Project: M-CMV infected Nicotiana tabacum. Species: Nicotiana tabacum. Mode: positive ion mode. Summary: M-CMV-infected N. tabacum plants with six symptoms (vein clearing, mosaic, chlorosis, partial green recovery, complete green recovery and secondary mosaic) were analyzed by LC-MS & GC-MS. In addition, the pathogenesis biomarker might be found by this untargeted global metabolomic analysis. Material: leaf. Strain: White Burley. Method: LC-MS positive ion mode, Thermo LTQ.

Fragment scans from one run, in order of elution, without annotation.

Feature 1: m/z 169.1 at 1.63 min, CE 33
123.0 = 263
151.3 = 89
152.0 = 1000

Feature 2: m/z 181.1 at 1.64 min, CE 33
132.0 = 40
133.0 = 629
134.0 = 1000
135.0 = 213
148.8 = 129
162.2 = 91
163.0 = 530
164.0 = 58

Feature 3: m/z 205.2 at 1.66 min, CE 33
149.0 = 107
158.0 = 44
168.9 = 68
170.0 = 285
174.1 = 40
186.0 = 391
187.0 = 1000
188.0 = 78

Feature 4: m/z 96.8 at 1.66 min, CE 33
95.9 = 411
96.9 = 1000

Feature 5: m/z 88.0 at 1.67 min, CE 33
71.0 = 9
87.9 = 1000

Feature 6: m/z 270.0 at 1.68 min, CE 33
252.9 = 1000

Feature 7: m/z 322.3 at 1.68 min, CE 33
111.9 = 37
129.1 = 46
141.0 = 35
142.2 = 35
146.1 = 113
155.1 = 188
157.2 = 32
177.0 = 167
234.2 = 328
235.2 = 56
248.2 = 352
249.2 = 51
251.2 = 37
265.2 = 146
304.7 = 427
305.3 = 1000
306.2 = 237

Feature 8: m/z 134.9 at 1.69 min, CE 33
88.9 = 1000
135.1 = 138

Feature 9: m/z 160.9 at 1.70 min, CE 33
87.9 = 124
106.1 = 55
107.0 = 233
128.9 = 40
130.0 = 39
132.0 = 74
142.0 = 52
143.0 = 167
144.0 = 1000
161.1 = 109

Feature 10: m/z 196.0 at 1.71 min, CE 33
163.2 = 187
163.9 = 1000
177.2 = 64
178.0 = 66
178.9 = 30
181.7 = 63

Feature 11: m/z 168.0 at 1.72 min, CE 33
121.0 = 78
122.0 = 84
134.9 = 158
140.0 = 33
149.0 = 65
150.0 = 144
150.9 = 1000

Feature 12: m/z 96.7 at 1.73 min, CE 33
95.9 = 527
96.9 = 1000

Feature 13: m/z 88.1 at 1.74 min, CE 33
71.0 = 9
87.9 = 1000

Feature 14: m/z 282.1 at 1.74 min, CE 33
85.0 = 99
136.0 = 225
163.0 = 90
211.0 = 51
229.0 = 1000
246.3 = 89
247.0 = 313
264.2 = 95

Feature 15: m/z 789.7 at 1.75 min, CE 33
267.3 = 52
285.3 = 128
391.5 = 59
447.5 = 47
465.7 = 30
609.7 = 50
625.8 = 33
627.5 = 319
628.7 = 86
706.5 = 1000
707.6 = 415
732.6 = 986
733.6 = 327
746.6 = 293
747.7 = 95
758.5 = 120
759.6 = 69
771.6 = 87

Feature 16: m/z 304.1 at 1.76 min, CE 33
199.1 = 227
286.2 = 99
286.8 = 1000

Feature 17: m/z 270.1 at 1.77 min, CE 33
253.0 = 1000

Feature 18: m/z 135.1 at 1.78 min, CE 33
88.9 = 1000
135.0 = 115

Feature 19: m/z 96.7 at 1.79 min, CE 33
95.9 = 590
97.0 = 1000

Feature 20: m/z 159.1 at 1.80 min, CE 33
102.0 = 13
117.9 = 8
131.0 = 137
132.0 = 10
140.0 = 13
141.0 = 40
141.9 = 6
159.0 = 1000

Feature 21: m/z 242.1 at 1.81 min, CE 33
120.0 = 787
120.9 = 49
145.0 = 257
158.1 = 41
196.0 = 1000
197.1 = 75
198.1 = 52
223.2 = 78
224.2 = 76
225.1 = 98

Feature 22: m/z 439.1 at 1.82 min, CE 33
174.0 = 125
220.0 = 1000

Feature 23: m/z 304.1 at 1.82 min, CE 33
141.1 = 32
185.1 = 48
199.0 = 196
220.2 = 54
258.1 = 47
286.2 = 200
286.9 = 1000

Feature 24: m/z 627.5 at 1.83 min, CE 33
188.0 = 78
193.2 = 78
201.1 = 32
211.3 = 108
219.2 = 1000
220.2 = 99
285.3 = 56
391.6 = 37
447.5 = 56
465.5 = 106
544.5 = 729
545.6 = 206
570.5 = 882
571.5 = 351
584.6 = 147
585.7 = 76
596.5 = 44
609.4 = 96

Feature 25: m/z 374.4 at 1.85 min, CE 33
123.9 = 71
180.0 = 68
198.1 = 1000
199.1 = 67

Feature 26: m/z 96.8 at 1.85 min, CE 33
95.9 = 413
97.0 = 1000

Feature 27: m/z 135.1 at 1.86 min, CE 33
88.2 = 42
89.0 = 1000
135.0 = 173

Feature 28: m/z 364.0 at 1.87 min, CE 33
167.2 = 1000
233.1 = 35
275.1 = 53
293.3 = 161
310.3 = 71
311.0 = 764
327.3 = 43
328.1 = 85
328.8 = 451
346.1 = 146

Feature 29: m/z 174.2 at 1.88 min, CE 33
126.1 = 115
127.0 = 542
127.9 = 1000
156.1 = 46
157.1 = 43

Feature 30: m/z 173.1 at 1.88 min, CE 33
124.9 = 127
126.1 = 676
127.0 = 1000
127.9 = 367
155.2 = 50
156.1 = 42

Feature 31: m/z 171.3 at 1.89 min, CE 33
124.0 = 104
124.9 = 603
125.9 = 1000
154.1 = 46
155.0 = 39

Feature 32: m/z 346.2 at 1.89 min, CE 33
126.1 = 43
127.1 = 39
128.2 = 41
172.2 = 999
173.2 = 835
174.1 = 1000
175.2 = 38

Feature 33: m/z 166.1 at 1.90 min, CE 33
119.9 = 1000
149.0 = 33

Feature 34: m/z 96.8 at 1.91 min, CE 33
68.9 = 6
96.9 = 1000

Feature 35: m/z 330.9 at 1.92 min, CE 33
119.9 = 102
166.0 = 1000

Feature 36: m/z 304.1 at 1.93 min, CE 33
199.1 = 281
285.4 = 50
286.4 = 411
287.0 = 1000

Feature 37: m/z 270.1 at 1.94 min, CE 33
251.1 = 87
252.9 = 1000

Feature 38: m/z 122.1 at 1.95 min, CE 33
104.9 = 1000
122.0 = 298

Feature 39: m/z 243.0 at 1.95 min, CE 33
104.9 = 49
122.0 = 1000

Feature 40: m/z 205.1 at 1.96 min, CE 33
121.9 = 144
149.1 = 79
169.2 = 96
170.2 = 277
186.1 = 551
187.0 = 1000
187.9 = 100

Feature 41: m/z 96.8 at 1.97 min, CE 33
95.9 = 329
96.9 = 1000

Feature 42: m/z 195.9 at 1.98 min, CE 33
122.0 = 107
163.1 = 148
163.8 = 1000
177.0 = 64
178.1 = 52
179.1 = 49
181.9 = 44

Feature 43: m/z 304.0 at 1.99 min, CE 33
111.0 = 30
122.0 = 75
199.2 = 255
285.4 = 49
286.4 = 234
287.0 = 1000

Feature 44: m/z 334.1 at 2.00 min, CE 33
136.8 = 55
155.0 = 1000
316.6 = 89

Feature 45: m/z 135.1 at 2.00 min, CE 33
89.0 = 1000
135.1 = 219

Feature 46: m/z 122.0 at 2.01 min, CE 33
105.0 = 1000
121.9 = 298

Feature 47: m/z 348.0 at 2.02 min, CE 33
169.0 = 1000
180.0 = 92
313.1 = 72
329.3 = 77
330.8 = 307

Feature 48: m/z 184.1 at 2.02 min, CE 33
123.9 = 203
137.1 = 32
165.0 = 40
166.1 = 156
167.0 = 1000
168.0 = 43

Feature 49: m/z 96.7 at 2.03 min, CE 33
95.9 = 525
96.9 = 1000

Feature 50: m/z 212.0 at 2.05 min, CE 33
193.2 = 81
194.9 = 1000

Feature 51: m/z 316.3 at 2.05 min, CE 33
159.1 = 42
176.2 = 134
184.2 = 33
216.1 = 1000
217.1 = 92
260.1 = 51

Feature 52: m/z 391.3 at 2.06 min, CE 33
149.0 = 312
162.1 = 193
163.1 = 45
167.1 = 61
170.2 = 41
188.0 = 106
219.1 = 1000
220.2 = 120
279.0 = 83
308.3 = 42
334.3 = 34
373.3 = 34

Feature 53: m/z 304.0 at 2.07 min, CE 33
199.2 = 200
285.5 = 37
286.8 = 1000

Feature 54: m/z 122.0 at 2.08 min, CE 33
104.9 = 1000
122.0 = 359

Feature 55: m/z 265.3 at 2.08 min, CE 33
88.9 = 51
114.1 = 141
115.0 = 102
152.1 = 96
177.0 = 719
178.1 = 65
206.1 = 217
207.1 = 35
248.1 = 1000
249.2 = 129

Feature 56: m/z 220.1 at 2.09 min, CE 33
89.8 = 333
115.9 = 35
174.1 = 34
184.1 = 233
202.1 = 1000

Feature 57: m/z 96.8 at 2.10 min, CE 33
95.9 = 670
96.9 = 1000

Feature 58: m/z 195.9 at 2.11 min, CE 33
162.8 = 147
163.8 = 1000
177.1 = 69
178.0 = 80
179.0 = 32
181.7 = 49

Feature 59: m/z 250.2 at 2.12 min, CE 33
83.8 = 1000

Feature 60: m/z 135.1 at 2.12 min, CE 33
89.0 = 1000
135.0 = 210

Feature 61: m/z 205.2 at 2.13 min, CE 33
149.2 = 101
168.8 = 85
170.0 = 304
174.0 = 51
186.1 = 369
187.1 = 1000
188.1 = 86

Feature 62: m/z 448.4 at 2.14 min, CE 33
259.2 = 1000
260.2 = 149
277.2 = 103
284.3 = 381
285.3 = 72
301.2 = 787
302.1 = 284
303.2 = 32
319.3 = 354
320.4 = 55
388.3 = 95
402.2 = 50
406.3 = 546
407.4 = 123
413.3 = 54
430.4 = 622
431.2 = 243
432.3 = 33

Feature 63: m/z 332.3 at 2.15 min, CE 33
145.0 = 37
153.1 = 75
163.0 = 65
169.9 = 202
173.1 = 30
180.1 = 742
193.2 = 36
218.9 = 1000
220.2 = 34
230.9 = 32
243.2 = 41
261.1 = 490
279.1 = 646
280.1 = 31
297.0 = 32
313.4 = 59
314.3 = 31
314.9 = 170

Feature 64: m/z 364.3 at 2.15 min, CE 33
185.0 = 649
202.0 = 1000
203.1 = 87
345.2 = 67
346.4 = 60

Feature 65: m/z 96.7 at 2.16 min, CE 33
95.8 = 531
96.9 = 1000

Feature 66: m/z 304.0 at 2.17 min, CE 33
199.1 = 202
286.8 = 1000

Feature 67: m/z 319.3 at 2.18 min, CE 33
277.2 = 1000
278.3 = 151
284.2 = 491
285.2 = 73
301.2 = 215
302.1 = 427
303.2 = 70

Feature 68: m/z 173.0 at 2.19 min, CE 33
127.1 = 35
140.9 = 34
154.0 = 33
154.9 = 136
155.9 = 1000
173.1 = 153

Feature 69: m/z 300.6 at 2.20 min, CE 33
123.0 = 45
143.1 = 78
159.0 = 30
184.2 = 37
193.3 = 1000
202.2 = 57
206.3 = 36
216.0 = 91
230.3 = 113
234.3 = 127
250.1 = 725
250.9 = 239
272.3 = 158

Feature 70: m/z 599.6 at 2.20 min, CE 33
184.2 = 340
185.2 = 42
202.2 = 61
216.2 = 666
217.2 = 68
242.1 = 35
298.3 = 1000
299.3 = 123
302.3 = 205
367.4 = 51
385.4 = 211
386.4 = 40
459.5 = 90
467.6 = 189
468.5 = 39
499.5 = 626
500.6 = 158

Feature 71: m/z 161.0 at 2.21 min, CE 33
144.1 = 1000

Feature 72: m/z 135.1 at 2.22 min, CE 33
89.0 = 1000
135.1 = 234

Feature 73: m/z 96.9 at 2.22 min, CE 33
54.9 = 6
96.9 = 1000

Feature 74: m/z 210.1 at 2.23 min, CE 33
191.1 = 280
192.1 = 1000
193.1 = 424
